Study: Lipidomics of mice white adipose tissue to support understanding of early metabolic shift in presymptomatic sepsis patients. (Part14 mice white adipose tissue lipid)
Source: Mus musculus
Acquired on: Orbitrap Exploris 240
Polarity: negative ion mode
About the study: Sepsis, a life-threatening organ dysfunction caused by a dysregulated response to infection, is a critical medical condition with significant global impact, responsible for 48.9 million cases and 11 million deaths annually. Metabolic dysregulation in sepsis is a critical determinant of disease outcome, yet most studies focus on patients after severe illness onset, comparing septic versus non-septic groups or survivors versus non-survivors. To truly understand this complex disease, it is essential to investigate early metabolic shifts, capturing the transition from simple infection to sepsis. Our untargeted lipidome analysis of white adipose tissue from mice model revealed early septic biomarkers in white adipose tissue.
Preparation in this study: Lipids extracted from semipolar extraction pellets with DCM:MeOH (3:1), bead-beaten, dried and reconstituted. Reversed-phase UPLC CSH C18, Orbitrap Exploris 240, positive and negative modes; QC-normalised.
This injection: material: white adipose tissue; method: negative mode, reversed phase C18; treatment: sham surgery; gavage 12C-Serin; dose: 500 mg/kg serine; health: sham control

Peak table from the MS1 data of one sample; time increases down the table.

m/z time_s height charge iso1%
433.006 43 8.8e5 1 32
441.920 43 8.4e5 1 32
371.041 43 4.3e5 - -
323.970 43 4.2e5 - -
411.979 43 3.5e5 - -
267.002 43 2.8e5 - -
317.037 44 1.3e6 1 24
686.013 44 5.2e5 - -
441.902 44 4.3e5 - -
687.014 44 4.2e5 1 64
451.930 44 3.2e5 - -
299.043 45 2.6e6 1 15
420.250 45 2.0e6 1 24
374.245 45 1.9e6 1 22
373.045 45 1.1e6 - -
538.061 45 6.7e5 - -
253.145 45 6.0e5 - -
209.155 45 5.1e5 - -
540.059 45 3.3e5 - -
363.042 45 3.0e5 - -
410.221 45 3.0e5 - -
353.013 45 2.9e5 - -
224.027 45 2.2e6 1 9
226.007 45 2.1e6 - -
315.058 45 2.0e6 1 22
433.964 45 1.1e6 1 27
351.034 45 1.0e6 1 19
574.038 45 9.0e5 - -
576.036 45 8.8e5 1 43
381.987 45 8.1e5 1 22
321.982 45 7.9e5 1 36
240.058 45 7.6e5 - -
405.011 45 5.8e5 - -
338.984 45 5.1e5 - -
429.050 45 4.9e5 - -
361.063 45 4.7e5 - -
606.041 45 2.8e5 - -
335.117 45 2.7e5 - -
227.005 46 1.8e6 - -
459.980 46 1.6e6 1 18
503.085 46 1.5e6 - -
203.087 46 1.2e6 - -
375.024 46 9.3e5 1 33
504.085 46 9.1e5 - -
423.936 46 7.4e5 1 37
241.056 46 6.4e5 - -
327.034 46 6.0e5 - -
505.082 46 5.2e5 1 25
447.063 46 4.6e5 - -
329.030 46 4.5e5 - -
339.056 46 3.3e5 - -
359.011 46 2.9e5 - -
358.013 46 2.9e5 - -
449.951 47 2.0e6 1 28
530.042 47 9.6e5 1 48
371.958 47 8.1e5 - -
377.946 47 5.1e5 1 27
553.963 47 5.0e5 - -
517.985 47 4.9e5 1 42
399.035 47 4.7e5 - -
328.956 47 4.5e5 - -
396.959 47 4.0e5 - -
744.001 47 3.3e5 - -
440.923 47 3.1e5 - -
330.952 47 3.0e5 - -
745.001 47 2.7e5 - -
363.924 47 3.1e6 1 19
265.148 47 1.4e6 - -
461.019 47 9.6e5 1 30
668.003 47 6.1e5 1 42
479.943 47 5.6e5 - -
367.918 47 4.8e5 - -
517.917 47 3.2e5 - -
481.941 47 3.1e5 - -
301.006 48 1.2e6 1 22
297.153 48 7.2e5 - -
505.047 48 6.4e5 1 41
444.988 48 5.8e5 1 30
490.993 48 4.9e5 - -
463.912 48 4.6e5 - -
758.053 48 4.5e5 - -
509.918 48 2.9e5 - -
568.014 49 1.5e6 1 37
549.090 49 1.2e6 1 38
299.150 49 5.7e5 - -
654.042 49 5.1e5 - -
565.013 49 4.9e5 1 58
644.013 49 4.0e5 - -
419.959 49 2.8e6 1 24
285.065 49 2.7e6 1 12
603.991 49 1.4e6 1 44
283.067 49 1.0e6 - -
401.993 49 7.4e5 1 21
415.086 49 7.1e5 1 38
653.101 49 3.5e5 1 46
389.076 49 3.5e5 1 37
596.054 49 3.4e5 - -
583.937 49 3.2e5 1 42
818.110 50 2.9e6 1 63
409.930 50 2.8e6 1 26
373.039 50 2.2e6 1 26
429.987 50 1.5e6 1 30
622.052 50 9.4e5 1 46
612.024 50 6.9e5 1 46
413.923 50 5.5e5 1 20
607.986 50 4.5e5 1 30
417.962 50 4.2e5 - -
367.987 50 4.2e5 - -
403.895 50 4.0e5 - -
417.046 50 3.7e5 1 27
674.031 50 3.3e5 - -
459.912 50 3.0e5 - -
445.041 50 2.8e5 - -
682.054 51 1.8e6 1 57
399.901 51 9.7e5 1 30
391.964 51 6.3e5 - -
481.959 51 3.9e5 - -
469.941 51 3.6e5 - -
407.933 51 3.5e5 - -
469.021 51 3.4e5 - -
434.011 51 3.3e5 - -
444.039 51 3.1e5 - -
232.764 51 2.9e5 - -
487.993 51 3.1e6 1 39
540.115 51 1.2e6 - -
530.086 51 1.2e6 1 40
317.101 51 1.0e6 - -
414.995 51 8.1e5 1 23
511.162 51 7.4e5 - -
638.009 51 4.9e5 - -
433.920 51 4.6e5 - -
336.025 51 4.5e5 - -
627.981 51 3.9e5 - -
742.021 51 3.6e5 - -
425.888 51 3.5e5 - -
469.897 51 3.5e5 - -
423.891 51 3.4e5 - -
629.979 51 3.3e5 - -
346.053 51 3.1e5 - -
471.894 51 2.7e5 - -
461.000 52 1.3e6 1 20
495.048 52 6.7e5 - -
309.174 52 5.0e5 - -
449.043 52 4.5e5 1 41
325.996 52 4.1e5 - -
345.031 52 4.1e5 - -
642.034 53 2.0e6 1 48
300.026 53 1.5e6 - -
623.109 53 1.5e6 1 47
311.169 53 1.4e6 1 18
568.129 53 7.6e5 1 41
712.029 53 6.0e5 1 56
650.066 53 3.6e5 - -
604.105 53 3.4e5 - -
475.969 53 3.2e5 - -
301.023 53 1.1e6 1 17
507.983 53 8.5e5 1 33
470.978 53 8.3e5 1 28
651.122 53 7.5e5 - -
697.127 53 6.5e5 1 56
396.001 53 6.1e5 - -
592.004 53 4.8e5 1 44
479.030 53 4.1e5 1 42
425.053 53 3.4e5 - -
702.001 53 3.1e5 - -
421.226 53 3.1e5 - -
703.997 53 3.0e5 - -
756.073 54 1.8e6 1 58
388.155 54 1.6e6 1 27
441.937 54 1.3e6 1 29
445.976 54 1.1e6 1 32
451.966 54 1.1e6 1 25
678.081 54 7.9e5 1 57
497.954 54 7.3e5 1 35
716.052 54 5.1e5 - -
718.051 54 5.1e5 1 55
473.054 54 4.5e5 1 34
525.989 54 4.2e5 - -
717.055 54 3.9e5 - -
474.991 54 3.5e5 1 30
724.083 54 3.0e5 - -
497.034 54 2.7e5 - -
456.005 54 8.7e5 1 29
606.057 54 6.1e5 1 58
740.041 54 5.8e5 - -
460.950 54 5.3e5 - -
515.959 54 3.0e5 - -
464.962 54 2.9e5 - -
353.200 54 2.9e5 - -
209.013 55 1.3e6 - -
666.059 55 1.2e6 1 50
415.032 56 2.1e6 1 26
433.956 56 1.7e6 1 27
443.985 56 8.3e5 1 34
423.927 56 6.0e5 1 30
491.998 57 4.3e5 - -
205.840 57 2.8e5 - -
473.073 58 4.2e5 1 33
256.955 58 3.9e5 - -
219.845 58 3.6e5 - -
